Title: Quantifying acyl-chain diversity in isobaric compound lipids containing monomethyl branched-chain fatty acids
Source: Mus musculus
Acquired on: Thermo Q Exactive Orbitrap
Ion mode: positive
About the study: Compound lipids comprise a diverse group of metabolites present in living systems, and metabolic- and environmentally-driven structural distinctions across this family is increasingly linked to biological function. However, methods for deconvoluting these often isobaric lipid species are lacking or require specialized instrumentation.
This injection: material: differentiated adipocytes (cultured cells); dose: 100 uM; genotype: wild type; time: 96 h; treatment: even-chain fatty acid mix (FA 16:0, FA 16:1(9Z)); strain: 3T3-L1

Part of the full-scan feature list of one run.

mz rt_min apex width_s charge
820.584 19.47 1.1e7 6 1
796.584 19.48 9.8e6 8 1
716.522 19.50 4.5e7 8 1
740.522 19.50 3.9e7 7 1
710.511 19.50 5.0e6 7 1
705.590 19.51 4.2e7 7 1
766.537 19.53 2.8e7 7 1
720.553 19.56 1.4e8 7 1
753.612 19.58 5.5e6 6 1
808.584 19.60 4.6e7 7 1
627.534 19.60 1.4e7 6 1
717.590 19.61 2.0e7 7 1
577.518 19.61 7.2e6 7 1
1492.131 19.64 1.1e7 7 1
746.569 19.66 4.3e8 8 1
772.584 19.66 1.0e8 8 1
1518.147 19.66 4.9e6 6 1
766.573 19.67 4.4e7 7 1
716.558 19.67 3.6e7 8 1
796.584 19.70 3.1e7 6 1
792.589 19.70 2.1e7 8 1
748.527 19.71 3.7e7 9 1
778.537 19.71 6.9e6 9 1
436.342 19.77 1.0e7 12 1
478.389 19.78 4.4e6 11 1
774.542 19.80 1.7e7 9 1
698.511 19.80 9.1e6 6 1
615.534 19.80 4.2e6 5 1
718.574 19.81 4.1e7 6 1
744.588 19.81 1.4e7 7 1
768.589 19.83 2.7e7 6 1
766.538 19.84 5.6e7 6 1
794.604 19.84 2.4e7 7 1
742.538 19.84 5.6e6 8 1
711.565 19.84 4.1e6 5 1
742.574 19.85 1.5e7 7 1
774.590 19.85 7.6e6 8 1
798.599 19.85 5.5e6 11 -
327.077 19.85 4.6e6 6 1
663.453 19.87 2.2e8 6 1
784.584 19.87 1.8e8 6 1
764.573 19.87 1.4e8 7 1
750.553 19.87 1.2e8 10 1
810.600 19.87 5.8e7 7 1
708.511 19.87 2.4e7 6 1
736.542 19.87 2.1e7 7 1
680.479 19.87 1.4e7 6 1
806.566 19.87 1.1e7 5 1
722.528 19.87 6.4e6 6 1
754.573 19.87 6.3e6 6 1
704.522 19.88 6.0e7 6 1
730.538 19.88 2.4e7 6 1
834.600 19.90 6.0e7 6 1
754.538 19.92 2.9e7 6 1
724.527 19.94 1.3e8 7 1
674.511 19.94 3.5e7 7 1
700.527 19.95 1.3e7 8 1
751.546 19.97 3.3e7 5 1
734.569 19.98 2.9e8 6 1
776.557 20.00 5.6e6 8 1
1494.146 20.01 9.5e6 7 1
704.558 20.02 9.2e6 7 1
786.599 20.05 2.2e8 8 1
1546.177 20.05 1.0e7 8 1
760.584 20.07 1.0e9 10 1
731.605 20.07 5.5e7 7 1
582.508 20.07 1.6e7 5 1
782.566 20.07 1.1e7 15 1
311.257 20.07 6.2e6 7 1
547.471 20.07 5.3e6 6 1
730.574 20.07 5.3e6 7 1
1520.162 20.08 2.5e7 9 1
810.599 20.12 1.1e8 7 1
1570.177 20.12 6.1e6 6 1
768.552 20.12 4.7e6 10 1
792.553 20.14 2.2e7 6 1
836.615 20.15 1.2e7 7 1
706.573 20.15 5.0e6 7 1
794.627 20.17 1.0e7 6 1
742.538 20.17 6.9e6 10 1
712.527 20.17 5.5e6 7 1
629.549 20.17 4.7e6 6 1
520.508 20.18 1.7e7 6 1
538.519 20.18 9.0e6 6 1
732.587 20.18 5.9e6 7 1
738.543 20.18 4.2e6 7 1
748.585 20.21 1.1e7 9 1
757.621 20.24 6.9e6 9 1
750.543 20.27 8.5e6 6 1
744.553 20.28 2.8e7 8 1
768.588 20.28 2.2e7 6 1
794.604 20.31 8.2e6 8 1
718.538 20.33 7.4e7 7 1
798.599 20.33 2.8e7 7 1
768.554 20.34 9.2e7 7 1
688.527 20.35 6.1e6 7 1
794.569 20.37 8.7e6 6 1
738.543 20.37 7.4e6 6 1
748.584 20.40 3.6e7 7 1
796.620 20.40 5.0e6 7 1
800.614 20.41 8.9e6 9 1
718.573 20.44 3.7e7 7 1
812.615 20.44 2.1e7 9 1
774.600 20.46 2.2e8 8 1
744.589 20.46 2.5e7 8 1
796.582 20.46 1.2e7 7 1
770.605 20.46 7.3e6 9 1
756.553 20.53 6.0e6 7 1
746.604 20.54 3.8e7 8 1
726.542 20.54 2.8e7 6 1
752.558 20.54 1.8e7 8 1
720.589 20.54 1.5e7 6 1
776.558 20.54 5.5e6 7 1
537.535 20.56 1.1e8 6 1
638.655 20.56 5.6e7 6 1
624.639 20.56 4.5e7 7 1
610.624 20.56 1.1e7 7 1
582.593 20.56 8.2e6 7 1
772.620 20.56 4.9e6 9 1
624.520 20.58 1.6e7 9 1
838.631 20.64 4.6e6 7 1
812.616 20.67 4.5e7 7 1
732.554 20.69 2.0e7 7 1
736.608 20.69 6.2e6 10 1
702.543 20.73 2.1e7 8 1
728.558 20.73 9.3e6 8 1
758.221 20.74 4.1e6 6 1
752.558 20.76 2.5e7 6 1
814.627 20.76 8.2e6 12 1
778.574 20.77 4.7e6 6 1
762.600 20.79 5.2e7 6 1
788.616 20.82 4.0e8 7 1
1576.225 20.82 9.2e6 5 1
785.653 20.82 4.9e6 7 1
810.597 20.83 2.1e7 8 1
549.487 20.86 1.1e7 7 1
584.524 20.87 2.2e7 6 1
610.540 20.87 1.7e7 6 1
311.257 20.87 7.8e6 6 1
313.273 20.87 6.6e6 6 1
575.503 20.87 4.5e6 6 1
770.569 20.89 2.4e7 6 1
589.480 20.89 1.2e7 6 1
615.495 20.89 6.4e6 6 1
759.637 20.90 1.5e7 7 1
811.668 20.92 2.4e7 7 1
638.535 20.94 3.6e7 6 1
612.520 20.94 1.1e7 10 1
666.566 20.94 7.1e6 7 1
643.490 20.94 5.9e6 6 1
548.540 21.02 4.1e6 6 1
746.569 21.03 3.0e7 6 1
436.342 21.03 1.1e7 107 -
785.653 21.05 1.3e7 7 1
754.574 21.06 5.7e6 8 1
413.266 21.15 8.5e6 62 1
799.669 21.18 5.1e6 7 1
680.582 21.23 1.5e7 7 1
657.506 21.23 1.5e7 7 1
598.540 21.23 4.8e6 6 1
652.551 21.25 9.1e7 7 1
708.613 21.25 4.6e6 7 1
694.597 21.25 4.3e6 7 1
754.574 21.28 8.2e6 5 1
631.490 21.34 4.6e6 14 1
626.535 21.35 3.6e7 12 1
738.624 21.36 9.4e6 10 1
565.566 21.38 1.0e8 6 1
666.686 21.38 5.5e7 6 1
652.671 21.38 3.7e7 6 1
638.655 21.38 8.2e6 7 1
610.624 21.38 7.5e6 6 1
587.548 21.38 7.0e6 7 1
813.684 21.51 4.4e7 6 1
835.666 21.51 1.1e7 6 1
464.373 21.52 5.4e6 234 1
591.495 21.57 5.4e6 6 1
551.503 21.57 4.1e6 7 1
612.556 21.58 1.1e7 7 1
617.511 21.58 8.7e6 6 1
313.273 21.58 5.5e6 6 1
671.521 21.58 4.8e6 15 -
638.572 21.58 4.5e6 7 1
577.518 21.58 4.2e6 8 1
339.289 21.58 4.0e6 6 1
662.571 21.59 6.4e6 6 1
787.668 21.61 2.4e7 7 1
809.651 21.62 4.7e6 7 1
694.598 21.65 5.0e6 15 1
666.566 21.67 3.3e7 14 1
832.663 21.67 5.1e6 6 1
810.682 21.67 4.8e6 5 1
640.551 21.68 6.5e7 10 1
668.580 21.68 1.1e7 11 1
645.506 21.68 8.0e6 10 1
614.535 21.68 7.1e6 8 1
813.684 21.75 1.1e7 8 1
806.648 21.77 5.7e6 6 1
784.665 21.77 5.5e6 6 1
680.582 21.93 6.9e7 7 1
685.537 21.93 8.8e6 7 1
708.613 21.93 7.4e6 8 1
659.521 21.94 2.0e7 8 1
710.628 21.94 8.0e6 8 1
381.299 21.94 5.6e6 7 1
654.566 21.96 1.9e8 6 1
682.595 21.96 2.3e7 8 1
628.551 21.96 1.9e7 11 1
696.613 21.96 7.0e6 8 1
724.644 21.96 6.4e6 8 1
740.639 21.96 5.3e6 10 1
801.684 21.96 4.6e6 7 1
738.660 21.96 4.4e6 8 1
766.655 22.00 4.1e6 10 1
593.598 22.09 4.5e7 7 1
694.718 22.09 2.7e7 7 1
680.702 22.09 1.7e7 7 1
694.598 22.17 1.9e7 16 1
673.537 22.22 7.4e6 13 -
668.582 22.26 5.3e7 14 1
696.612 22.26 7.9e6 15 -
815.700 22.27 1.6e7 6 1
837.682 22.27 4.2e6 6 1
630.618 22.32 4.7e6 6 1
648.628 22.32 4.3e6 6 1
708.613 22.35 3.0e7 12 1
713.568 22.35 5.0e6 12 1
642.566 22.36 1.9e7 10 1
812.696 22.39 6.7e6 6 1
834.679 22.39 6.2e6 6 1
794.686 22.39 4.1e6 6 1
734.629 22.45 1.5e7 7 1
710.627 22.46 1.1e7 15 -
682.598 22.59 1.0e8 7 1
687.552 22.59 1.1e7 14 1
724.643 22.59 5.0e6 20 1
711.632 22.59 4.7e6 15 -
738.660 22.59 4.7e6 16 1
656.582 22.62 7.3e7 6 1
661.537 22.62 7.2e6 6 1
383.315 22.62 4.7e6 7 1
722.629 22.64 1.7e7 16 1
549.488 22.74 4.9e6 10 1
838.749 22.74 4.1e6 11 1
748.644 22.75 7.2e6 10 1
696.613 22.81 2.7e7 16 1
670.598 22.85 1.6e7 10 1
736.645 22.90 6.2e7 9 1
741.600 22.90 8.9e6 8 1
764.671 22.94 8.5e6 16 1
738.655 22.95 1.0e7 16 1
710.629 22.97 6.5e7 11 1
715.584 22.97 7.4e6 11 1
762.660 23.04 4.8e7 12 1
767.615 23.04 6.7e6 12 1
790.691 23.04 4.3e6 13 1
788.676 23.08 8.0e6 16 1
632.634 23.08 6.8e6 6 1
650.644 23.08 5.7e6 6 1
684.613 23.13 3.4e7 6 1
699.595 23.17 6.7e6 7 1
750.660 23.20 4.0e7 10 1
755.615 23.20 5.5e6 10 1
776.676 23.23 3.8e7 10 1
781.631 23.23 5.2e6 10 1
724.645 23.26 3.7e7 10 1
729.600 23.26 4.4e6 10 1
698.629 23.33 7.9e6 11 1
802.691 23.37 5.4e6 10 1
814.692 23.40 4.5e6 15 1
795.628 23.45 1.6e7 3 1
812.655 23.45 1.5e7 6 1
769.631 23.49 1.4e7 12 1
790.691 23.50 4.5e8 8 1
764.676 23.50 2.3e8 9 1
818.719 23.50 1.9e7 17 1
860.769 23.50 1.4e7 8 1
846.754 23.50 1.1e7 9 1
834.753 23.50 9.4e6 9 1
874.785 23.50 9.0e6 8 1
519.440 23.50 8.9e6 8 1
820.736 23.50 8.2e6 10 1
848.767 23.50 6.8e6 9 1
832.738 23.50 6.7e6 10 1
547.471 23.50 6.0e6 7 1
493.424 23.50 4.5e6 7 1
795.647 23.52 2.5e7 9 1
868.723 23.52 7.9e6 8 1
808.737 23.53 5.0e6 9 1
738.660 23.55 1.1e8 9 1
866.722 23.56 9.9e6 7 1
743.615 23.59 5.0e6 10 1
712.644 23.65 2.0e7 10 1
816.707 23.66 6.3e7 9 1
821.662 23.66 8.7e6 8 1
892.738 23.75 2.1e7 8 1
866.722 23.76 7.9e6 9 1
832.736 23.79 1.3e7 17 1
874.785 23.79 9.8e6 9 1
860.769 23.79 7.3e6 9 1
888.801 23.81 5.3e6 9 1
804.707 23.82 3.0e8 9 1
809.661 23.82 2.2e7 9 1
533.456 23.82 5.5e6 8 1
778.691 23.83 2.6e8 9 1
752.676 23.83 9.4e7 8 1
848.768 23.83 9.6e6 9 1
834.752 23.83 7.8e6 11 1
862.784 23.83 6.0e6 9 1
507.440 23.83 4.1e6 9 1
783.646 23.85 1.5e7 10 1
822.752 23.85 4.9e6 9 1
757.631 23.85 4.3e6 10 1
842.722 23.88 2.4e7 17 1
854.722 23.89 4.3e6 8 1
726.660 23.91 1.5e7 9 1
830.722 23.96 3.5e7 9 1
868.738 23.98 4.0e7 7 1
478.389 23.98 8.2e6 195 1
873.693 23.98 5.1e6 6 1
894.754 23.99 1.3e7 7 1
823.677 24.06 5.8e7 10 1
880.738 24.06 1.1e7 7 1
839.649 24.06 4.9e6 11 1
1624.369 24.06 4.8e6 4 1
874.785 24.08 2.5e7 9 1
902.816 24.08 2.3e7 10 1
847.756 24.08 2.0e7 12 -
860.769 24.08 1.5e7 9 1
818.723 24.09 2.3e9 8 1
547.471 24.09 6.9e7 8 1
888.800 24.09 4.9e7 9 1
521.456 24.12 2.6e7 9 1
818.659 24.12 7.1e6 9 1
801.694 24.12 4.1e6 8 -
792.707 24.16 9.7e8 10 1
848.767 24.16 1.6e7 13 1
766.691 24.18 2.8e8 9 1
862.784 24.18 2.7e7 11 1
836.768 24.18 9.8e6 9 1
846.749 24.19 3.9e7 19 -
797.662 24.19 2.6e7 11 1
876.798 24.19 1.4e7 13 1
549.488 24.19 8.1e6 7 1
519.440 24.19 6.8e6 8 1
771.646 24.19 6.1e6 9 -
868.738 24.21 1.5e7 8 1
740.675 24.23 3.3e7 9 1
849.693 24.23 1.2e7 10 1
844.738 24.25 1.6e8 11 1
914.816 24.25 4.3e6 11 1
856.738 24.32 1.6e7 9 1
882.753 24.32 1.4e7 8 1
464.373 24.35 4.5e6 13 -
920.769 24.36 1.4e7 6 1
860.770 24.39 1.9e7 7 1
888.800 24.39 1.7e7 7 1
916.832 24.39 1.5e7 6 1
832.738 24.40 8.2e8 8 1
894.754 24.40 4.2e7 6 1
837.692 24.40 2.9e7 8 1
902.816 24.40 2.6e7 6 1
561.487 24.42 1.5e7 7 1
862.784 24.43 2.1e7 11 1
547.471 24.43 1.8e7 8 1
868.737 24.43 7.7e6 8 1
806.723 24.45 1.3e9 9 1
811.677 24.45 3.2e7 11 1
535.472 24.45 3.0e7 8 1
890.815 24.45 1.9e7 11 -
1600.368 24.46 4.2e6 8 1
876.800 24.47 3.7e7 10 1
780.707 24.49 3.7e8 8 1
891.819 24.49 1.2e7 10 1
521.456 24.49 5.3e6 10 -
836.763 24.50 1.0e7 12 1
813.682 24.50 4.9e6 11 1
509.456 24.50 4.7e6 8 1
850.784 24.52 1.3e7 9 1
785.662 24.52 8.4e6 9 1
754.691 24.53 4.7e7 7 1
864.796 24.53 8.0e6 11 1
858.753 24.55 5.6e7 10 1
882.752 24.55 5.2e6 8 1
863.709 24.56 4.2e6 9 1
922.785 24.65 8.8e6 7 1
478.388 24.65 8.0e6 14 -
870.754 24.66 8.4e7 6 1
896.769 24.66 6.2e7 7 1
875.709 24.66 8.0e6 5 1
901.725 24.66 6.7e6 5 1
464.373 24.66 4.9e6 13 1
888.801 24.70 1.3e7 6 1
846.754 24.72 1.8e9 6 1
851.708 24.72 5.2e7 5 1
916.832 24.72 4.5e7 5 1
874.785 24.72 3.2e7 5 1
902.816 24.72 2.5e7 5 1
930.847 24.72 2.2e7 5 1
908.768 24.72 6.9e6 6 1
